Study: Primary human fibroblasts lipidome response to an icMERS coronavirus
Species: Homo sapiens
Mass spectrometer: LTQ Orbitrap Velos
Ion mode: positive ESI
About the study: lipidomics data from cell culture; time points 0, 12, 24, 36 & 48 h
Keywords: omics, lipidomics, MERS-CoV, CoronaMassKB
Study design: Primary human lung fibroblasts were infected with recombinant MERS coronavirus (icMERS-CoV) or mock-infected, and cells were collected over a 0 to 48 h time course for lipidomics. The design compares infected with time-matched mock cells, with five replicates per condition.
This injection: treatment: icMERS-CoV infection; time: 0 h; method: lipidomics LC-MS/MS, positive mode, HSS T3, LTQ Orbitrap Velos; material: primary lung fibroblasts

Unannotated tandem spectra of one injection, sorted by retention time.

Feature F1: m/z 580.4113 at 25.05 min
idx,mz,Abund
1,301.2157,25
2,302.1876,10
3,376.3859,2
4,440.3860,3
5,496.3993,100
6,497.3976,5
7,524.3954,20
8,562.5561,5
9,563.4423,2
10,571.5261,2

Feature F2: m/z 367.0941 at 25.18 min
idx,mz,Abund
1,123.0950,35
2,137.1177,7
3,179.2170,9
4,255.0948,7
5,309.0522,70
6,311.3300,11
7,321.3586,12
8,331.3549,16
9,340.1876,23
10,349.3890,100

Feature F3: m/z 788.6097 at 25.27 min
idx,mz,Abund
1,97.1008,3
2,117.0908,6
3,131.0701,3
4,133.0859,40
5,177.1121,14
6,184.0734,100
7,185.0771,4
8,221.1387,3
9,603.5326,4
10,788.6097,3

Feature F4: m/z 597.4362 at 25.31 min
idx,mz,Abund
1,219.1573,6
2,229.0653,4
3,340.2937,7
4,502.5109,4
5,521.4446,7
6,537.4579,8
7,538.3534,7
8,539.3685,7
9,579.6173,24
10,580.5385,100

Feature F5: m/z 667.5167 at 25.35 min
idx,mz,Abund
1,316.7187,16
2,411.1885,24
3,547.3813,45
4,570.4139,18
5,580.4575,100
6,607.4708,14
7,609.3656,32
8,611.4702,20
9,649.5898,16
10,650.6460,20

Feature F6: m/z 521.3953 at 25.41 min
idx,mz,Abund
1,265.0201,10
2,409.3228,9
3,433.4901,9
4,461.3480,57
5,462.5016,14
6,463.4114,17
7,475.5697,9
8,476.4587,9
9,503.4337,100
10,504.5149,30

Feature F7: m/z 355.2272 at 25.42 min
idx,mz,Abund
1,109.1010,3
2,266.9995,3
3,285.0099,9
4,295.1944,100
5,296.1982,6
6,313.2050,49
7,326.3420,5
8,327.3464,3
9,337.3326,3
10,355.2277,30

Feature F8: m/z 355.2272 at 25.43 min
idx,mz,Abund
1,155.0380,2
2,211.2241,4
3,295.2620,100
4,296.3250,20
5,299.2657,21
6,313.2015,14
7,314.3596,3
8,327.3175,5
9,337.4086,20
10,338.3577,6

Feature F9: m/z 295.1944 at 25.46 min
idx,mz,Abund
1,95.0852,1
2,109.1012,1
3,123.1170,1
4,137.1321,1
5,295.1943,100

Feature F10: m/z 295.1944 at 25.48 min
idx,mz,Abund
1,97.0662,15
2,109.0646,16
3,111.1398,24
4,123.1038,20
5,151.1254,27
6,193.2421,24
7,197.2039,9
8,221.1013,13
9,277.2316,100
10,278.2204,14

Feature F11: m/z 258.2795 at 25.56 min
idx,mz,Abund
1,90.1188,8
2,146.0605,7
3,185.1906,6
4,189.2226,6
5,213.1704,10
6,216.1389,5
7,218.0458,20
8,229.0135,13
9,240.2613,100
10,241.2003,88

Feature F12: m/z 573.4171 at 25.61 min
idx,mz,Abund
1,295.0533,21
2,317.1444,37
3,327.3329,22
4,426.4708,52
5,429.5207,18
6,513.4348,33
7,515.4410,45
8,527.5561,18
9,555.4964,100
10,556.5978,61

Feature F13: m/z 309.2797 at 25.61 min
idx,mz,Abund
1,95.0853,100
2,97.1010,41
3,109.1011,98
4,113.0596,79
5,123.1169,80
6,137.1327,100
7,165.1639,40
8,183.1381,69
9,291.2682,42
10,309.2758,73

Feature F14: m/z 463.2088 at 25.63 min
idx,mz,Abund
1,123.1163,7
2,144.9285,5
3,184.8894,12
4,223.9786,44
5,224.9789,100
6,301.2146,5
7,317.2442,5
8,376.2619,5
9,461.1929,21
10,463.2098,47

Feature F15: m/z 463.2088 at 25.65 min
idx,mz,Abund
1,301.3593,10
2,305.2388,7
3,363.4296,6
4,375.4315,9
5,403.3625,34
6,404.4142,10
7,405.3914,19
8,419.3783,7
9,445.5070,100
10,446.3337,53

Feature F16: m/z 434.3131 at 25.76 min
idx,mz,Abund
1,149.0269,13
2,184.0962,14
3,199.1991,12
4,323.1235,16
5,349.1258,12
6,376.3781,10
7,378.4028,17
8,399.3871,13
9,416.3736,100
10,417.3039,80

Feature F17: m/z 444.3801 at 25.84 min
idx,mz,Abund
1,311.3142,12
2,318.3261,12
3,325.3405,61
4,368.0565,15
5,381.3434,19
6,388.3436,15
7,399.4691,14
8,426.2921,100
9,427.2963,86
10,428.2141,32

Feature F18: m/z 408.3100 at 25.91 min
idx,mz,Abund
1,220.2023,9
2,221.1517,89
3,222.2261,22
4,249.1890,29
5,250.1723,100
6,266.1996,69
7,294.2445,9
8,362.3499,67
9,363.2620,46
10,390.4323,15

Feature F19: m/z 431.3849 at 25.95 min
idx,mz,Abund
1,131.0118,5
2,149.0544,6
3,163.0798,11
4,173.0773,32
5,191.1044,9
6,198.2138,5
7,209.1930,15
8,226.1355,8
9,228.1411,19
10,244.0914,100

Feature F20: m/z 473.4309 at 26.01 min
idx,mz,Abund
1,239.1353,18
2,374.3749,10
3,413.4463,15
4,414.7648,10
5,415.4338,16
6,417.3673,100
7,430.4627,10
8,442.8165,11
9,455.4734,86
10,456.4146,37

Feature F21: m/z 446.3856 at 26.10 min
idx,mz,Abund
1,169.0641,10
2,361.1971,11
3,362.3914,12
4,373.3192,17
5,401.3661,15
6,405.3204,12
7,411.3528,18
8,428.4333,52
9,429.2868,56
10,430.1953,100

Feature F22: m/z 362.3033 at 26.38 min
idx,mz,Abund
1,221.0378,13
2,236.0512,17
3,241.0550,15
4,250.0082,15
5,277.0161,13
6,305.3718,20
7,306.3337,15
8,317.1266,21
9,344.3637,69
10,345.1893,100

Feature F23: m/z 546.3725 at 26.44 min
idx,mz,Abund
1,383.4151,8
2,406.3018,6
3,486.5195,10
4,487.3289,100
5,488.4703,15
6,501.4362,6
7,511.3972,9
8,527.5369,12
9,528.6230,49
10,529.4989,88

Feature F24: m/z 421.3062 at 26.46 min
idx,mz,Abund
1,193.0902,4
2,295.2456,5
3,361.3349,12
4,363.3749,8
5,365.4188,7
6,375.3857,5
7,376.3695,100
8,385.3329,7
9,403.4184,70
10,404.4459,6

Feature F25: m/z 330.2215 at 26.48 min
idx,mz,Abund
1,130.1550,16
2,172.0266,8
3,229.2161,8
4,245.0169,7
5,251.9835,7
6,270.2932,100
7,272.3394,15
8,294.1874,11
9,295.2236,10
10,313.3378,32

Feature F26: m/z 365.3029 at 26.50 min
idx,mz,Abund
1,123.0866,9
2,137.1260,6
3,151.1341,11
4,205.2481,6
5,249.2108,12
6,253.2645,7
7,305.3684,7
8,307.3369,15
9,321.3914,5
10,347.3668,100

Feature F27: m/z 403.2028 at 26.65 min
idx,mz,Abund
1,273.2676,2
2,284.3556,2
3,291.1881,4
4,329.2251,18
5,345.3173,5
6,347.1844,100
7,348.2590,3
8,384.6729,5
9,385.4582,31
10,386.2659,4

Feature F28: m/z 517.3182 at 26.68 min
idx,mz,Abund
1,335.2784,16
2,391.2748,20
3,429.2946,11
4,453.4197,13
5,457.1693,16
6,459.4801,14
7,461.3920,11
8,499.5044,100
9,500.7188,14
10,505.7065,11

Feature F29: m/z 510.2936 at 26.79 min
idx,mz,Abund
1,104.1070,7
2,167.9799,45
3,184.0734,3
4,291.1946,12
5,300.1707,2
6,384.2284,10
7,426.3120,26
8,449.2408,100
9,467.2517,5
10,510.2932,83

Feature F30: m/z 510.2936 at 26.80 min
idx,mz,Abund
1,167.9771,9
2,384.3612,13
3,426.3423,17
4,449.3381,100
5,450.3054,4
6,465.4966,3
7,474.5614,3
8,491.6592,3
9,492.5105,13
10,493.4997,10

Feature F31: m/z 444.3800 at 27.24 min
idx,mz,Abund
1,223.1082,41
2,224.1738,32
3,325.4012,33
4,387.2997,36
5,388.2554,84
6,399.4215,29
7,426.4554,98
8,427.3466,100
9,429.2292,75
10,435.8151,24

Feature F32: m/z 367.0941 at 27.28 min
idx,mz,Abund
1,122.9837,9
2,137.0562,11
3,151.0470,20
4,165.1334,13
5,193.1093,13
6,308.9345,40
7,331.3993,28
8,340.1375,12
9,348.3296,8
10,349.3321,100

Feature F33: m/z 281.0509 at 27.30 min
idx,mz,Abund
1,109.1309,7
2,123.1266,8
3,136.8224,7
4,179.1664,14
5,193.1614,9
6,207.0678,15
7,224.9838,54
8,245.2992,31
9,263.2849,100
10,264.3002,13

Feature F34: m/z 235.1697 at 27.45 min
idx,mz,Abund
1,109.1026,39
2,137.1456,36
3,147.1149,13
4,151.0379,54
5,165.1366,43
6,178.0826,13
7,193.1191,40
8,206.0899,14
9,207.0676,21
10,217.2302,100

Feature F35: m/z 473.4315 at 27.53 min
idx,mz,Abund
1,362.3853,16
2,385.2708,14
3,413.3407,28
4,415.3753,35
5,417.3874,84
6,428.3668,14
7,429.3328,17
8,431.3760,14
9,455.4313,100
10,456.5447,53

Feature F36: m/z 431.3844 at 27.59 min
idx,mz,Abund
1,173.1275,22
2,174.1246,23
3,227.1451,26
4,228.1747,64
5,229.1689,63
6,244.2286,100
7,245.1896,100
8,311.3575,19
9,312.3800,22
10,415.3271,37

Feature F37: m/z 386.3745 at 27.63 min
idx,mz,Abund
1,95.9169,36
2,147.9472,35
3,217.1255,48
4,218.1270,40
5,234.0043,35
6,297.2808,59
7,300.3257,100
8,328.8293,36
9,369.2412,35
10,380.1241,44

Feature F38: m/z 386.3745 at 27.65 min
idx,mz,Abund
1,164.0885,14
2,217.2178,24
3,218.1389,15
4,233.2851,12
5,297.3324,17
6,341.2995,32
7,345.3014,19
8,351.2355,17
9,368.4051,100
10,369.4115,74

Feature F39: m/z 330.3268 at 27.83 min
idx,mz,Abund
1,253.0476,3
2,270.2597,22
3,272.1357,2
4,312.2704,51
5,313.3062,100

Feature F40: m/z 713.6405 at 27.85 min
idx,mz,Abund
1,350.3415,42
2,370.2537,21
3,475.2770,22
4,500.3444,18
5,650.6796,25
6,653.6292,30
7,654.6011,26
8,655.5447,22
9,695.4649,82
10,696.2825,100

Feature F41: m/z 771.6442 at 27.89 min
idx,mz,Abund
1,487.4230,20
2,582.6548,20
3,686.4161,52
4,695.5505,23
5,711.6093,47
6,712.7487,48
7,713.7405,17
8,727.5735,18
9,753.4653,100
10,754.7795,77

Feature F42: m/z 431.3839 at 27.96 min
idx,mz,Abund
1,98.9840,44
2,128.9542,3
3,149.0246,4
4,190.8419,3
5,208.9534,8
6,210.9498,4
7,311.2943,49
8,312.2979,100
9,343.0157,5
10,361.0239,4

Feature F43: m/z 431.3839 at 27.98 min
idx,mz,Abund
1,173.1718,14
2,228.2881,17
3,244.2162,35
4,311.3019,37
5,312.3443,100
6,318.9759,21
7,321.0092,24
8,343.1259,15
9,403.4766,12
10,413.3808,62

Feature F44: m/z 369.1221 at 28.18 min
idx,mz,Abund
1,147.0658,18
2,149.0449,100
3,167.0556,19
4,281.0511,52
5,299.0616,46
6,309.2104,16
7,327.0778,5
8,327.2212,6
9,340.3574,67
10,341.3605,22

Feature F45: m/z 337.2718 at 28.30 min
idx,mz,Abund
1,94.9739,5
2,125.0777,6
3,165.1496,6
4,211.1734,4
5,292.2722,6
6,301.3652,15
7,306.1831,5
8,307.3064,100
9,319.3483,44
10,320.2207,6

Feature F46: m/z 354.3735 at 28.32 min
idx,mz,Abund
1,103.0624,12
2,109.1077,5
3,139.0904,4
4,175.1597,7
5,270.2304,4
6,295.3459,6
7,319.3658,31
8,323.3435,4
9,336.3603,100
10,337.3258,48

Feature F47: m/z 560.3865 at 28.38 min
idx,mz,Abund
1,471.4293,43
2,473.3597,65
3,497.5168,49
4,500.6700,44
5,501.5008,53
6,515.3502,35
7,525.4575,46
8,541.5928,98
9,542.6577,100
10,543.5219,91

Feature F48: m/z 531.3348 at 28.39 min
idx,mz,Abund
1,118.1526,6
2,128.9534,6
3,309.1629,12
4,315.9855,6
5,377.3018,10
6,386.6546,6
7,441.2533,7
8,446.3590,17
9,475.2603,100
10,527.1376,7

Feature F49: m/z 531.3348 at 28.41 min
idx,mz,Abund
1,253.2672,4
2,471.4478,12
3,472.4748,7
4,473.4753,4
5,475.3797,100
6,486.8926,5
7,495.4545,5
8,513.0219,13
9,513.6785,14
10,514.5834,4

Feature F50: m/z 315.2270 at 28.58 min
idx,mz,Abund
1,117.0322,52
2,161.1507,17
3,167.0247,13
4,212.2292,28
5,231.1991,27
6,245.1385,20
7,255.2314,22
8,259.2735,26
9,297.2717,100
10,298.2070,38

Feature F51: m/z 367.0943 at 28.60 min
idx,mz,Abund
1,123.0427,12
2,151.0794,13
3,226.2517,12
4,240.2780,13
5,307.2297,10
6,309.0542,64
7,310.2968,10
8,331.3888,13
9,340.0861,17
10,349.3511,100

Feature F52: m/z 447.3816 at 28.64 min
idx,mz,Abund
1,141.1297,60
2,227.2387,15
3,289.1331,57
4,307.2051,19
5,387.4139,26
6,389.3366,24
7,391.4474,20
8,429.5096,100
9,430.7211,42
10,431.3951,61

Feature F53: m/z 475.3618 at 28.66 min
idx,mz,Abund
1,195.1381,96
2,196.1416,65
3,331.1908,5
4,332.1941,9
5,362.1592,14
6,363.1630,20
7,418.2224,30
8,419.2252,100
9,458.3318,6
10,475.3639,8

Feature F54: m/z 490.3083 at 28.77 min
idx,mz,Abund
1,402.1423,32
2,405.0227,36
3,429.3908,44
4,430.2001,39
5,432.4137,39
6,445.4679,41
7,454.2726,48
8,471.7823,44
9,473.4510,100
10,481.7964,79

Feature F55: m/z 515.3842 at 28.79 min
idx,mz,Abund
1,389.4027,24
2,415.4315,17
3,430.2004,17
4,441.3505,18
5,455.4513,54
6,457.4014,20
7,470.4538,30
8,497.5443,100
9,498.4656,37
10,503.8594,17

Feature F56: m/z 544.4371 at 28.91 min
idx,mz,Abund
1,220.1162,11
2,345.2675,11
3,430.4180,13
4,459.2019,11
5,484.3538,34
6,500.3739,15
7,509.2612,55
8,521.5608,11
9,526.4437,59
10,527.4888,100

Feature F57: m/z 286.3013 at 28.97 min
idx,mz,Abund
1,88.0400,58
2,102.0720,34
3,116.0647,29
4,191.0555,29
5,201.1872,41
6,215.2578,23
7,226.2083,100
8,229.2895,22
9,268.2173,33
10,269.2077,82

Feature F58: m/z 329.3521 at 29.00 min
idx,mz,Abund
1,98.9840,100
2,156.1748,84
3,157.1777,25
4,175.0764,28
5,212.2374,66
6,213.2404,38
7,226.8863,23
8,273.1120,42
9,301.3292,85
10,311.3140,32

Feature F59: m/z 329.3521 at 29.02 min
idx,mz,Abund
1,175.0960,15
2,217.0610,8
3,247.8719,7
4,250.9747,18
5,252.9770,41
6,255.1901,8
7,273.1576,25
8,287.2736,8
9,301.3130,100
10,311.3601,42

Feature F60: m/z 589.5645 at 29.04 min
idx,mz,Abund
1,306.2850,100
2,475.6974,6
3,502.6117,17
4,504.3338,3
5,529.5200,11
6,531.3345,4
7,533.4150,3
8,571.5580,10
9,572.5632,5
10,573.5231,12

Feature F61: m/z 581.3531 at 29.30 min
idx,mz,Abund
1,366.7236,21
2,409.3709,16
3,520.4349,30
4,521.3660,19
5,523.4954,34
6,525.3099,35
7,536.6224,28
8,562.4962,37
9,563.5510,100
10,564.5226,26

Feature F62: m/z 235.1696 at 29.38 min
idx,mz,Abund
1,95.1310,7
2,109.0252,5
3,113.1263,7
4,118.0550,100
5,123.1165,8
6,165.1339,17
7,189.2374,9
8,193.1098,8
9,197.2057,9
10,217.1433,25

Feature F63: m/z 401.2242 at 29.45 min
idx,mz,Abund
1,118.0580,3
2,283.3351,15
3,312.3405,52
4,313.3609,9
5,345.1773,100
6,346.2491,46
7,357.3129,5
8,384.3836,18
9,385.3210,15
10,393.9474,4

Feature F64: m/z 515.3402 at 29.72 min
idx,mz,Abund
1,126.8541,3
2,243.7219,3
3,270.1170,4
4,347.1393,6
5,385.1906,5
6,403.2028,25
7,441.2559,30
8,450.8797,4
9,459.2662,100
10,497.3158,5

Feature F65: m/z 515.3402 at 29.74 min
idx,mz,Abund
1,321.2897,6
2,430.3510,4
3,441.3410,26
4,455.4107,6
5,457.4149,7
6,459.3683,100
7,471.4461,5
8,496.7736,9
9,497.4941,28
10,498.4146,5

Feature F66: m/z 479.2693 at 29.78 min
idx,mz,Abund
1,183.0745,8
2,195.1210,8
3,359.2672,8
4,419.3506,10
5,420.4403,9
6,433.2796,20
7,443.9800,16
8,461.4651,100
9,462.4849,18
10,473.7757,10

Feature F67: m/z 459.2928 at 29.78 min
idx,mz,Abund
1,128.9540,2
2,328.3566,6
3,346.1651,6
4,347.1678,11
5,402.2271,29
6,403.2310,100

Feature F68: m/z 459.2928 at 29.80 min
idx,mz,Abund
1,401.4468,3
2,402.2903,32
3,403.3123,100
4,441.4046,11
5,442.4301,4

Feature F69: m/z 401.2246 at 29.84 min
idx,mz,Abund
1,289.0984,1
2,311.2946,65
3,312.2981,16
4,345.1617,25
5,401.2240,100

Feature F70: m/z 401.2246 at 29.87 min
idx,mz,Abund
1,193.1328,3
2,219.2697,2
3,311.3759,100
4,312.3683,28
5,345.3195,33
6,355.3666,4
7,359.3578,4
8,384.3718,7
9,393.4157,4

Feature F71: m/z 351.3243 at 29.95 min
idx,mz,Abund
1,95.0290,10
2,165.1316,17
3,195.1290,12
4,231.2574,15
5,249.1505,10
6,267.1718,9
7,275.2318,8
8,292.9388,17
9,305.3222,8
10,333.3319,100

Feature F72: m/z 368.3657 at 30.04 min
idx,mz,Abund
1,97.1010,2
2,106.0864,7
3,128.9524,3
4,284.2930,3
5,294.3171,2
6,295.3004,9
7,323.3333,5
8,326.3419,4
9,340.3575,100
10,350.3412,11

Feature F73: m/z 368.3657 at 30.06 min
idx,mz,Abund
1,123.1164,6
2,132.1235,6
3,280.3423,6
4,310.2528,8
5,326.3724,6
6,332.3789,15
7,340.4198,100
8,341.3582,7
9,350.3809,79
10,351.3705,9

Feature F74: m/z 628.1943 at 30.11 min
idx,mz,Abund
1,342.3562,15
2,355.3009,22
3,369.3445,15
4,383.3607,47
5,439.4845,49
6,570.5659,14
7,593.0066,20
8,609.7232,16
9,610.7073,54
10,611.6340,100

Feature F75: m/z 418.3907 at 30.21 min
idx,mz,Abund
1,95.0187,10
2,113.0643,33
3,125.1010,8
4,127.1172,7
5,130.9657,100
6,345.3239,7
7,355.3735,10
8,363.2095,5
9,400.4146,13
10,401.4023,30

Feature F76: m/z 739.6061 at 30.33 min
idx,mz,Abund
1,399.3138,56
2,598.5676,24
3,654.3829,28
4,665.7064,100
5,676.4906,25
6,679.5396,30
7,680.5994,54
8,681.8130,34
9,721.9892,47
10,722.6712,30

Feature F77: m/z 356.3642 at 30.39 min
idx,mz,Abund
1,262.1697,7
2,272.1376,8
3,282.3152,24
4,285.0099,13
5,286.0095,16
6,295.2999,16
7,296.3323,13
8,310.3089,13
9,326.3433,11
10,338.3427,100

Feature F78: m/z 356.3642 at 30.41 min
idx,mz,Abund
1,271.3398,4
2,282.2831,4
3,295.2776,4
4,296.2992,19
5,310.3541,22
6,311.2925,6
7,326.2045,6
8,338.4040,100
9,339.3531,7
10,340.3028,5

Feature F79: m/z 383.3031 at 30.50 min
idx,mz,Abund
1,211.2140,8
2,228.2424,14
3,269.2999,6
4,323.3112,16
5,324.3071,8
6,325.1977,10
7,327.2716,14
8,339.1722,7
9,351.2736,8
10,365.3256,100

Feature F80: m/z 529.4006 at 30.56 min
idx,mz,Abund
1,229.2201,25
2,287.1810,21
3,341.3154,18
4,455.4492,43
5,473.4413,42
6,494.2533,60
7,499.3622,78
8,511.4405,100
9,512.5369,87
10,514.1983,20

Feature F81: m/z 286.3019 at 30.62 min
idx,mz,Abund
1,101.9711,21
2,103.0493,35
3,154.1864,34
4,155.1911,46
5,163.0878,20
6,174.1463,23
7,198.1919,39
8,226.1526,100
9,244.2941,33
10,245.0890,21

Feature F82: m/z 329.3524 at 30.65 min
idx,mz,Abund
1,98.9839,100
2,118.0276,6
3,174.9919,12
4,177.1358,6
5,209.0956,8
6,226.8854,21
7,255.1231,10
8,268.2626,20
9,295.1226,6
10,311.1676,13

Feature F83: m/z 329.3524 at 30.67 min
idx,mz,Abund
1,136.9971,10
2,174.9726,13
3,251.0552,54
4,253.0624,100
5,254.0626,10
6,255.1844,10
7,269.1083,22
8,273.2658,13
9,284.3428,36
10,311.3335,54

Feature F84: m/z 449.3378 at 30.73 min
idx,mz,Abund
1,123.1099,9
2,193.1081,7
3,336.3684,9
4,379.4564,9
5,389.4018,16
6,391.4282,20
7,393.3610,18
8,403.4205,8
9,431.4143,100
10,432.4311,14

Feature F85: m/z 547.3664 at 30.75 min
idx,mz,Abund
1,386.3578,11
2,404.4336,11
3,414.5100,17
4,447.3815,12
5,487.5134,28
6,489.4721,34
7,490.2367,11
8,502.7024,16
9,529.5719,100
10,530.5508,49

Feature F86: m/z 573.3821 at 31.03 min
idx,mz,Abund
1,299.1628,14
2,387.3716,13
3,435.5039,13
4,487.3307,13
5,499.4558,12
6,515.5097,39
7,554.6815,41
8,555.5326,100
9,556.4136,24
10,564.4915,20

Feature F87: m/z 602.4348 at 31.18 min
idx,mz,Abund
1,441.4499,28
2,515.4216,100
3,517.4252,53
4,525.2838,91
5,546.4922,28
6,555.3649,35
7,567.5502,51
8,584.6843,91
9,585.4750,37
10,593.1683,67

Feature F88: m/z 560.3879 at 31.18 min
idx,mz,Abund
1,347.1410,5
2,403.2035,83
3,459.2663,100
4,515.3284,42

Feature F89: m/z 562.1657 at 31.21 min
idx,mz,Abund
1,361.2849,100
2,362.2882,22
3,403.1988,7
4,404.2066,21
5,405.2077,11
6,460.2696,23
7,461.2714,19
8,516.3328,9
9,517.3372,11
10,562.1621,5

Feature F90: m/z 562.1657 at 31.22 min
idx,mz,Abund
1,270.3120,6
2,361.3384,59
3,362.4065,13
4,514.4496,3
5,515.5765,4
6,516.4040,99
7,517.3731,100
8,543.6481,5
9,544.5938,5
10,545.5297,5

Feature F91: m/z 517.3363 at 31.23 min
idx,mz,Abund
1,347.1404,4
2,348.1442,12
3,349.1468,12
4,403.2031,9
5,404.2066,56
6,405.2096,100
7,460.2695,14
8,461.2723,53
9,517.3336,9

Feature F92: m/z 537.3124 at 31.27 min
idx,mz,Abund
1,281.1830,13
2,300.0687,7
3,415.3875,12
4,477.5084,9
5,479.5576,9
6,501.5298,11
7,504.0905,53
8,518.9328,10
9,519.5957,53
10,520.3512,100

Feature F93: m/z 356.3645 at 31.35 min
idx,mz,Abund
1,90.0644,23
2,272.2161,5
3,297.1411,12
4,300.2959,7
5,303.3308,8
6,311.7794,4
7,321.2586,7
8,326.3805,9
9,338.3141,100
10,339.2726,13

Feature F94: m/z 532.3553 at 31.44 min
idx,mz,Abund
1,309.3751,15
2,415.3741,15
3,447.3563,16
4,472.3217,31
5,475.1119,37
6,476.3441,100
7,487.3085,13
8,496.6674,13
9,514.4127,47
10,515.4083,61

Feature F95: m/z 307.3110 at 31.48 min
idx,mz,Abund
1,123.1041,22
2,167.1008,16
3,205.1829,40
4,223.1456,18
5,247.1154,29
6,249.2208,14
7,251.2327,17
8,265.0878,15
9,289.2228,100
10,290.2144,24

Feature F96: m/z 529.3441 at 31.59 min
idx,mz,Abund
1,417.2509,14
2,429.4378,2
3,445.2490,2
4,469.1453,3
5,471.3282,8
6,473.2922,100
7,487.2157,2
8,493.5519,4
9,511.4603,23
10,512.4442,7

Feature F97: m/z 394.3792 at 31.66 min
idx,mz,Abund
1,139.0566,7
2,151.0038,7
3,334.1941,20
4,336.3843,30
5,349.4045,16
6,353.3543,8
7,358.2472,15
8,359.2944,9
9,376.4469,100
10,377.3268,88

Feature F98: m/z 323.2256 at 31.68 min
idx,mz,Abund
1,122.9663,16
2,137.0949,10
3,193.2018,7
4,225.2285,6
5,239.0795,15
6,263.1608,7
7,277.1067,9
8,287.2893,11
9,305.2477,100
10,306.2175,6

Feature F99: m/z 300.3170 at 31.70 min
idx,mz,Abund
1,140.0851,14
2,221.1940,14
3,222.1315,12
4,237.1245,17
5,240.0175,14
6,255.1325,22
7,258.1841,13
8,265.2184,36
9,282.3381,83
10,283.2376,100

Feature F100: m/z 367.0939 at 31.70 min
idx,mz,Abund
1,95.0855,44
2,97.1006,43
3,109.1010,99
4,123.1170,91
5,151.1484,39
6,167.1045,100
7,309.0449,41
8,319.2998,44
9,349.2163,60
10,349.3475,86
